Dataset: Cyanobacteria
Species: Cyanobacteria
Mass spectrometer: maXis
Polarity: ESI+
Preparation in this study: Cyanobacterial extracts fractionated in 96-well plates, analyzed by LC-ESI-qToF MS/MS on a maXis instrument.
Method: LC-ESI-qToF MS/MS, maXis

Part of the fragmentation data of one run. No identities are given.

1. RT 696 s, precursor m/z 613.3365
226.9474	18
254.2867	11
281.0634	11
283.2765	12
293.1523	13
306.8818	12
326.9648	12
339.0071	15
439.7731	12
481.2764	12
537.5825	13
609.6691	21
611.4267	19
613.3391	100

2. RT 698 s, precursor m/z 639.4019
158.9613	8
226.9557	12
282.2827	6
283.2568	12
339.2529	6
362.9252	7
364.2351	6
436.9357	7
488.2219	6
569.3159	9
570.3043	7
606.3765	6
626.8458	7
639.4081	100

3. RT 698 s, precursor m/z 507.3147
226.9544	60
254.2827	100
282.3136	69
286.3084	48
300.9767	34
437.2347	34
439.1699	36
441.0096	32
442.2560	35
469.3330	38
492.5443	99
504.3423	39
504.5125	38
505.5142	34

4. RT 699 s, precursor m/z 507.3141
254.2862	69
258.2919	42
282.3152	100
296.3231	41
340.9668	40
350.9991	49
411.2084	40
437.2390	62
441.2851	94
474.3087	40
478.5428	45
492.5446	79
504.5158	43
505.3282	53

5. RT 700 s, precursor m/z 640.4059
108.0784	12
111.0400	11
122.0967	21
226.9461	18
249.1557	14
265.9621	12
274.1365	12
303.1454	11
311.2929	24
339.3026	11
431.2547	11
637.3725	13
638.6759	14
640.4066	100

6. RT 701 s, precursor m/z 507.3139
254.2840	17
258.2783	24
282.3145	37
371.1590	19
437.2369	28
441.3015	29
477.5467	17
492.5456	52
493.5540	20
504.5107	27
505.2855	20
505.3196	28
505.5123	23
507.3210	100

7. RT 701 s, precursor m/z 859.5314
162.0272	10
226.9525	19
226.9957	10
243.9473	21
244.9267	14
265.9599	17
293.9675	12
325.0641	11
430.7881	11
474.9494	11
590.1618	12
719.8506	13
855.6816	18
859.5408	100

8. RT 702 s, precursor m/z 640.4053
108.0841	18
122.0968	17
163.0320	18
200.9499	15
229.1124	15
283.2597	32
319.2309	15
341.1876	17
401.2328	16
582.8933	17
637.3760	16
638.6145	22
638.6852	22
640.4101	100

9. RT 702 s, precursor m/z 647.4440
108.0811	7
193.0516	8
211.0616	7
226.9508	7
235.1098	6
284.2927	7
309.9894	7
447.8981	9
535.3256	12
536.3231	7
591.3885	5
645.4971	7
645.5946	11
647.4485	100

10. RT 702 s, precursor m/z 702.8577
158.9665	24
226.9505	100
362.9229	27
402.8291	9
430.9143	64
431.9019	12
432.9264	9
455.3388	8
482.3122	9
518.5651	8
566.8870	16
698.9681	8
699.6893	9
700.0104	9

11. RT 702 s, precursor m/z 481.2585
171.0439	7
205.0803	13
227.1405	10
254.2901	14
257.2694	8
298.3069	7
395.1566	7
412.1900	9
441.2957	36
442.2983	13
462.4416	7
465.4638	7
479.5015	7
481.2601	100

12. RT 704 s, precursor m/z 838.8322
158.9657	12
226.9512	100
265.9615	12
362.9283	17
430.9138	28
528.8669	10
566.8862	42
634.8770	39
702.8679	48
703.8652	15
770.8528	13
770.9214	10
771.4933	18
838.8229	16

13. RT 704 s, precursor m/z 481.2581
107.9682	7
149.0169	7
175.9537	8
243.9401	7
257.2628	8
312.0721	7
315.1439	7
342.2543	7
440.9509	7
441.2946	39
442.3026	11
478.7885	8
479.2876	8
481.2621	100

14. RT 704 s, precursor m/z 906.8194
158.9636	20
226.9518	100
362.9247	31
430.9107	23
494.5610	15
498.8967	16
566.8909	14
634.8749	25
635.8683	16
702.8851	14
770.8534	35
771.8560	14
903.5677	41
904.5624	29

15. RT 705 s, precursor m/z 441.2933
129.9970	7
158.9643	8
199.1656	8
309.2160	6
315.1642	11
399.2681	7
438.2379	25
438.4597	6
438.5037	9
438.7857	15
439.2292	8
439.2404	7
439.5077	7
441.2959	100

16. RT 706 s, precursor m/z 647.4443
195.0719	3
213.0768	5
226.9505	10
305.0095	4
423.1974	4
424.2046	4
481.2598	4
535.3242	9
536.3299	4
537.3284	4
589.4633	4
645.3854	7
645.6053	9
647.4503	100

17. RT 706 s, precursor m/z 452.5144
132.0815	5
216.9308	4
241.2746	4
273.0605	4
301.1670	4
385.1875	5
388.2128	6
413.2553	4
419.2592	5
440.7385	4
449.2932	6
450.2801	4
450.4726	5
452.5179	100

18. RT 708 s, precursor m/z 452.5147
171.0047	6
184.8871	5
210.1167	8
215.2599	6
226.9550	5
268.9581	5
319.1987	6
349.2113	7
371.2114	5
385.2067	6
408.2716	5
419.2491	5
419.7477	8
452.5174	100

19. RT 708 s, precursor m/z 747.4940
226.9504	25
233.0786	23
251.0915	55
252.0960	13
463.2274	25
635.3790	13
687.4756	16
743.5263	16
744.5290	29
744.5735	12
744.8276	14
745.4482	13
745.5510	13
747.4998	100

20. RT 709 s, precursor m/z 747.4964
205.0889	17
251.0910	33
523.2567	12
540.8961	13
554.3975	10
575.3586	11
576.3905	11
683.4303	12
687.4753	12
688.4947	13
744.5425	11
744.8366	11
745.8355	15
747.5021	100

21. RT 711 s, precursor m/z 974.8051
158.9640	16
173.0751	16
226.9516	100
257.0949	21
265.9582	19
315.1039	19
351.1092	22
362.9256	39
430.9184	26
442.2968	17
571.3040	12
702.8681	15
770.8532	12
862.5654	14

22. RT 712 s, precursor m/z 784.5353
67.0709	9
122.0955	100
123.0976	10
124.0876	7
158.9652	7
165.0151	8
226.9527	14
235.0977	7
243.9415	13
251.1075	7
430.9187	8
447.9026	11
583.8754	8
651.8605	14

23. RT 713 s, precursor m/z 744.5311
205.0867	18
226.9505	47
233.0801	19
251.0912	60
269.1009	54
305.1742	18
308.1437	21
403.2081	20
430.9159	19
572.3978	37
684.5159	30
687.4805	25
742.5217	27
744.5378	100

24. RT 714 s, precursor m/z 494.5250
212.1119	9
215.2189	8
226.9510	48
256.2702	9
270.2809	9
270.3097	12
271.1165	10
362.9269	14
395.2353	9
397.3907	10
455.3180	12
456.3057	11
478.5078	10
494.5272	100

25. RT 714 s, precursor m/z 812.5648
114.9260	5
136.1096	5
150.1275	100
151.1317	19
174.9439	5
226.9519	6
324.9023	5
362.9208	5
421.2534	6
469.9430	5
498.8948	6
537.9121	6
810.5756	9
812.5559	6

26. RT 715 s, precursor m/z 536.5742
102.0923	4
265.9612	11
282.2737	6
284.2947	20
284.3366	8
285.2924	9
366.1473	5
492.5490	6
494.5235	6
499.2898	4
533.3632	7
533.5820	10
534.5748	8
536.5773	100

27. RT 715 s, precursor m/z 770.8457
108.0800	49
109.0711	10
158.9665	15
226.9516	100
265.9652	16
430.9103	31
431.9169	13
441.2816	12
498.9033	42
566.8865	42
634.8746	24
702.8535	11
703.5092	13
770.8523	16

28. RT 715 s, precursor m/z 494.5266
155.1523	9
226.9514	32
242.2489	10
243.2505	8
270.2699	8
284.2919	8
362.9294	24
363.7975	8
411.2156	8
455.3028	15
455.3542	8
456.3160	12
491.2299	8
494.5278	100

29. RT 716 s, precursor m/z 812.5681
94.0640	6
150.0949	7
150.1272	100
151.1276	10
158.9609	13
226.9505	21
243.9382	7
265.9677	8
379.9194	8
381.9199	6
431.9236	7
469.9243	10
809.0334	6
810.5426	8

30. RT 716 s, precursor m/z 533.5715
122.0975	22
149.0482	15
226.9528	45
267.2564	15
284.2969	40
284.3406	18
285.2945	22
366.1347	18
517.0555	15
530.4067	17
531.3571	25
531.3759	18
531.5435	17
533.5767	100

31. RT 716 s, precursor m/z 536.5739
226.9523	6
254.2834	4
265.9608	13
284.2934	13
336.9336	6
401.9426	5
410.4579	4
470.3321	4
471.7835	4
494.5276	7
507.3094	4
533.5773	16
534.5787	22
536.5773	100

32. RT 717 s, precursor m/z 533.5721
158.9676	26
226.9533	36
255.2905	19
265.9644	21
266.2925	14
284.2944	51
430.9149	15
451.7990	15
498.8948	14
530.3129	14
530.5257	20
531.3494	17
531.3859	26
533.5720	100

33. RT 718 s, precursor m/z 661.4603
218.9294	6
225.0759	12
226.0878	5
226.9468	5
377.1881	6
437.2186	6
495.2552	5
496.2512	6
549.3411	27
550.3427	13
658.3592	9
658.5086	5
659.3423	5
661.4639	100

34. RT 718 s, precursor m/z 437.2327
127.1532	5
129.0905	6
184.8863	6
252.8723	5
282.2791	5
338.2196	5
368.3867	7
369.1128	6
369.2964	5
371.1597	5
390.2223	5
406.2110	5
417.2801	6
437.2364	100

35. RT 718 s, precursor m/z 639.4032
255.2332	7
262.2569	6
265.1656	6
283.2643	8
300.9651	9
312.2944	6
317.1998	6
392.3285	6
401.9357	9
469.9481	6
569.3190	7
570.3224	8
607.4055	6
639.4063	100

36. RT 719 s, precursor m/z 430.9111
90.9745	6
148.9051	7
158.9620	27
184.8896	5
226.9514	100
227.9544	6
258.1539	6
293.1827	6
296.9536	8
311.2914	9
429.1743	5
429.2419	14
429.2799	5
429.3185	12

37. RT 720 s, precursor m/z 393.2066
123.0794	5
158.9610	11
171.9401	4
190.9736	4
226.9543	4
237.0972	5
266.9756	5
326.9466	7
333.3181	6
350.9574	5
391.1523	4
391.2088	6
391.3119	5
393.2085	100

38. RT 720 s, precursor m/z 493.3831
174.1077	8
184.8977	9
242.2487	9
331.7177	9
373.2192	8
381.2660	18
406.4395	10
418.9892	10
437.2430	8
455.1172	10
455.3035	11
491.2930	15
491.5358	11
493.3837	100

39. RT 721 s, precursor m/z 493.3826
109.1274	11
151.1064	11
218.9196	11
222.0225	12
322.7002	14
381.2572	21
455.2997	16
490.3018	12
490.5300	19
490.5643	11
490.7980	11
491.3014	40
491.5358	16
493.3849	100

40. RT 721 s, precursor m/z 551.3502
136.1145	12
200.1776	11
203.1055	10
254.2901	10
422.4557	10
430.8666	12
441.3442	11
481.2664	11
492.5450	19
493.5464	13
503.2333	15
548.5829	16
549.5757	17
551.3547	100

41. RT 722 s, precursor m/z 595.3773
173.0727	10
175.1025	9
226.9532	18
255.2914	8
362.9311	12
373.1514	8
376.8358	9
430.9108	8
458.9440	11
525.2901	20
538.5927	9
577.6498	9
593.6058	10
595.3831	100

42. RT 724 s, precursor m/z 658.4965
161.0614	23
179.0711	27
189.0559	25
207.0659	42
225.0771	100
377.1944	22
434.2466	28
489.3217	85
549.3400	48
601.4406	59
602.4444	25
656.4884	26
656.5974	32
658.5045	85

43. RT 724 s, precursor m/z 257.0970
191.8997	6
240.1479	6
254.9799	6
255.1380	7
257.1003	100

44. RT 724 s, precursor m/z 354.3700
120.9890	11
160.1332	9
162.1315	9
187.0562	15
216.9165	8
221.1136	11
270.0568	8
299.1917	11
312.1278	8
352.3137	16
354.3741	100

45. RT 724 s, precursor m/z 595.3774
120.9869	8
131.0909	9
151.9643	7
184.8906	12
253.0735	7
294.9348	11
362.9257	15
455.3400	7
525.2938	12
540.6043	7
558.5495	13
592.6656	13
593.3699	11
595.3837	100

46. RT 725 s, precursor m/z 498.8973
158.9643	32
184.8880	6
226.9511	100
294.9350	7
295.9766	5
319.1447	6
320.8073	6
337.8825	5
362.9218	33
413.2482	5
455.3124	27
458.9402	7
463.2724	6
497.3162	8

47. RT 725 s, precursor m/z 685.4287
156.0684	6
158.9676	6
162.0572	6
177.1168	8
179.0716	7
226.9498	17
234.1306	6
265.9607	8
271.0800	6
294.9469	8
515.8931	11
626.0223	7
683.4326	100
685.4355	56

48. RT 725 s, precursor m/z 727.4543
189.1379	12
218.9308	8
226.9575	10
311.2970	8
362.9288	9
430.9035	8
546.3873	8
659.4878	8
661.4617	10
685.4315	51
686.4335	43
687.4541	11
725.7423	8
727.4576	100

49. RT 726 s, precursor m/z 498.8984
158.9630	16
226.9494	100
294.9254	11
294.9486	11
333.1168	8
362.9288	34
430.8969	9
456.3217	9
463.2755	10
463.7964	7
496.5557	12
497.2442	7
497.2729	7
497.3189	12

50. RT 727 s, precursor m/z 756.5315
158.9622	17
246.1441	11
256.1357	11
292.1498	11
302.1288	15
317.1686	12
320.1470	29
472.2550	13
486.9138	12
584.3862	28
585.4050	11
696.5052	32
697.5305	11
756.5278	100

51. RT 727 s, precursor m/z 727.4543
135.0037	6
216.9165	8
225.0771	13
242.9265	6
333.3057	6
362.9192	6
656.5864	9
661.4528	8
662.4545	8
685.4340	45
686.4329	25
694.4670	6
725.5403	8
727.4586	100

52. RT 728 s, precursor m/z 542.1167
122.0940	22
200.9688	20
373.2182	18
445.1300	17
458.9542	17
473.2788	18
473.9632	17
508.1105	15
521.5673	15
538.5844	20
539.5542	20
539.5977	24
540.3507	19
542.1213	100

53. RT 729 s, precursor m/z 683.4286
155.1156	6
226.9490	16
341.0150	5
347.0097	5
362.9179	12
404.4647	5
430.9246	6
447.9071	6
467.3250	5
545.1057	6
624.3423	6
681.4233	8
681.5566	5
683.4340	100

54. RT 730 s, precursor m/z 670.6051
129.9855	16
158.9647	22
226.9515	29
311.2996	28
333.9441	11
362.9258	16
401.9310	23
430.9130	18
469.9212	14
537.9056	13
629.3715	100
630.3724	30
668.3895	13
670.6107	54

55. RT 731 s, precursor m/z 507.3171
254.2867	61
256.2604	82
258.2836	57
282.3221	77
284.2942	41
437.2371	59
438.2422	62
441.2744	77
442.3025	66
474.3177	72
492.5484	47
493.5678	64
504.5135	100
505.5178	83

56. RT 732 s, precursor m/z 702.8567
158.9624	43
226.9522	100
294.9401	13
362.9270	43
430.9113	63
431.9081	12
469.9521	11
498.8986	31
537.2431	14
566.8905	27
634.8677	14
669.5284	12
699.9808	15
702.8555	13

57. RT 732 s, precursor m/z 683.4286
150.1267	8
189.0669	8
226.8881	8
226.9507	13
311.2972	13
319.1415	9
324.8878	7
335.2357	7
337.1406	12
585.3502	9
597.3235	10
619.3581	7
658.3951	7
683.4321	100

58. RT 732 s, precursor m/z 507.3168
155.0682	28
165.0147	26
221.0741	25
232.9811	28
254.2850	71
282.3124	100
426.3664	32
437.2394	25
441.2962	46
442.2923	25
492.5546	26
504.5116	43
505.3177	35
505.5238	37

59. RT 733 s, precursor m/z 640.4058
210.1136	13
226.9509	27
245.1474	13
283.2624	22
284.2603	27
418.2155	15
471.3079	13
517.3593	13
524.8920	15
569.3181	24
570.3280	21
637.3611	26
638.5945	23
640.4062	100

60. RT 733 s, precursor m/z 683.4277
216.1011	7
226.9501	8
265.9708	8
311.3014	8
331.0795	7
335.7747	8
337.1474	8
355.1976	8
362.9286	9
567.8823	7
620.9183	7
681.5620	9
681.6580	8
683.4297	100

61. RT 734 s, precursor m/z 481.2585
107.9617	7
200.1038	7
344.9354	8
411.2759	8
441.2936	20
442.3021	11
446.2859	6
464.5262	8
465.3763	8
478.2281	6
478.3176	7
478.7764	7
479.2435	15
481.2592	100

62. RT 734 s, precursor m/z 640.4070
122.0960	14
226.9477	38
255.2168	14
299.1934	16
337.2278	21
362.9117	15
368.2522	16
369.0432	14
459.0822	15
537.9021	15
541.2445	14
597.4872	16
602.7290	15
640.4097	100

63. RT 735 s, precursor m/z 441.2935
135.0069	16
265.1304	10
271.1267	9
294.9478	11
304.9781	9
377.0168	9
411.3097	9
438.1599	10
438.2439	16
438.2974	10
438.7392	13
439.2375	14
439.3063	11
441.2979	100

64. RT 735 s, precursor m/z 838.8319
226.9510	100
226.9876	15
265.9615	11
292.9176	11
342.0244	10
362.9257	20
430.9172	21
498.8879	12
566.8886	33
634.8732	32
635.9109	14
702.8674	55
770.8477	12
771.4944	11

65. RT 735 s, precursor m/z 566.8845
82.9208	18
90.9785	21
158.9668	94
226.9522	93
254.2775	23
282.3158	34
294.9405	32
295.9364	17
362.9276	100
430.9109	79
526.9276	24
563.3531	17
564.3307	21
565.3617	19

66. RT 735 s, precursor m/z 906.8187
158.9625	26
226.9520	100
228.9679	14
294.9390	17
362.9241	41
430.9156	23
466.5308	14
566.8846	20
634.8802	52
702.8662	36
769.8893	14
770.8500	31
903.5615	25
904.5728	22

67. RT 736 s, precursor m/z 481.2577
178.9976	7
226.2495	6
226.9472	5
254.2835	6
256.2585	6
330.2158	7
441.2973	8
448.7801	6
464.4211	7
478.2386	5
478.5240	8
479.2690	9
479.5381	11
481.2616	100

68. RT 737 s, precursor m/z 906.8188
226.9505	100
260.9182	12
265.9638	14
294.9409	13
362.9270	36
402.9449	11
430.9106	19
498.9176	22
566.8858	14
634.8806	21
702.8677	19
703.8672	16
770.8506	29
903.5571	34

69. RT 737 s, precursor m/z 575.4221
158.9660	2
176.9584	3
226.9552	3
268.2961	3
351.1750	9
412.2223	2
430.9265	3
437.2521	4
443.2880	3
463.3042	7
464.3080	3
573.3470	5
573.4398	3
575.4271	100

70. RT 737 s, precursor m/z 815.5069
135.1109	10
150.1278	23
197.9789	11
199.1034	11
220.2172	11
226.9535	22
243.9403	15
244.9267	11
270.9825	10
303.9188	13
372.0941	11
430.9223	13
660.5172	14
815.5115	100

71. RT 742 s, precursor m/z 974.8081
226.9498	100
294.9509	24
351.1042	20
362.9335	20
430.9114	30
702.8665	18
735.4860	12
770.8474	15
771.4741	12
838.8416	11
903.6008	13
913.6859	19
971.7117	13
974.8064	13

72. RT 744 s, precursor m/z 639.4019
136.1167	9
177.1570	7
226.9522	7
227.2183	7
247.2087	8
289.1453	7
311.2906	8
352.8882	7
357.3474	7
553.2855	8
570.3196	8
593.6042	7
636.5849	7
639.4057	100

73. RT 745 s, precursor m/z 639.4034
129.9809	8
130.1637	9
151.1431	8
232.0984	10
265.9671	8
310.3169	8
362.9203	11
377.0978	9
569.3085	11
636.5728	8
637.3866	10
637.4240	10
637.6552	9
639.4078	100

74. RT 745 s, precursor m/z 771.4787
158.9622	23
226.9518	31
291.1693	8
362.9301	9
430.9123	21
460.2870	8
498.9052	24
566.8892	9
605.9362	7
634.8743	12
635.8929	7
767.7479	7
769.7192	13
771.4843	100

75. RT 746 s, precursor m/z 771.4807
158.9638	16
226.9525	68
362.9286	26
364.9389	11
430.9173	52
498.9003	35
499.9059	12
566.8947	26
613.3405	12
634.8649	19
767.5084	12
768.6849	12
769.4588	17
771.4881	100

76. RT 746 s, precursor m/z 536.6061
129.9853	11
254.2860	7
255.2905	9
256.2738	7
265.9692	9
281.0634	8
282.3148	11
284.2964	10
328.9579	7
513.8438	7
533.5750	19
534.5731	11
534.8416	7
536.6115	100

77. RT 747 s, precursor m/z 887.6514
224.9678	10
226.9479	19
430.9023	11
466.5339	46
467.5376	22
569.4594	9
599.3784	9
775.5212	12
815.8307	9
817.5142	9
825.6990	20
884.5789	13
885.6517	10
887.6608	100

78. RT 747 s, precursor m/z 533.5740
90.9784	19
158.9645	25
226.9533	41
254.2844	30
268.2926	15
281.0567	20
282.3197	28
333.9582	17
465.2186	16
530.5204	21
531.3456	21
531.4113	28
531.5229	36
533.5751	100

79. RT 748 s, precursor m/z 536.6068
184.8952	14
226.9534	11
265.9623	38
268.9646	10
282.3094	25
284.3429	10
385.1753	10
412.8891	11
420.7800	10
437.2227	10
492.5518	21
533.5764	16
534.5846	23
536.6116	100

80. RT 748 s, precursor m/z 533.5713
129.9869	18
158.9615	17
226.9505	58
233.0816	15
265.9612	22
282.3215	30
386.1446	16
454.7951	16
463.7904	23
530.5279	24
531.3593	23
531.3715	26
531.5343	26
533.5786	100

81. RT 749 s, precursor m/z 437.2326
161.0181	4
185.8845	4
242.9250	4
300.9618	4
319.9711	4
333.7187	5
336.2284	4
369.9551	4
371.1538	11
371.1888	6
434.2803	18
435.2382	4
435.2936	4
437.2372	100

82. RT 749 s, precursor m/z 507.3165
103.0945	30
141.0887	31
144.1427	31
194.0807	32
242.9777	32
284.2894	36
437.2336	44
439.1794	31
441.2932	100
442.3024	38
469.3324	46
504.5213	45
505.2489	34
505.5167	69

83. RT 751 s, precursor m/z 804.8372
226.9525	100
227.9576	8
265.9627	12
362.9270	20
363.9349	7
430.9158	40
488.8744	8
531.9260	7
566.8706	8
634.8727	14
635.3471	8
800.6812	13
801.5817	7
802.5859	10
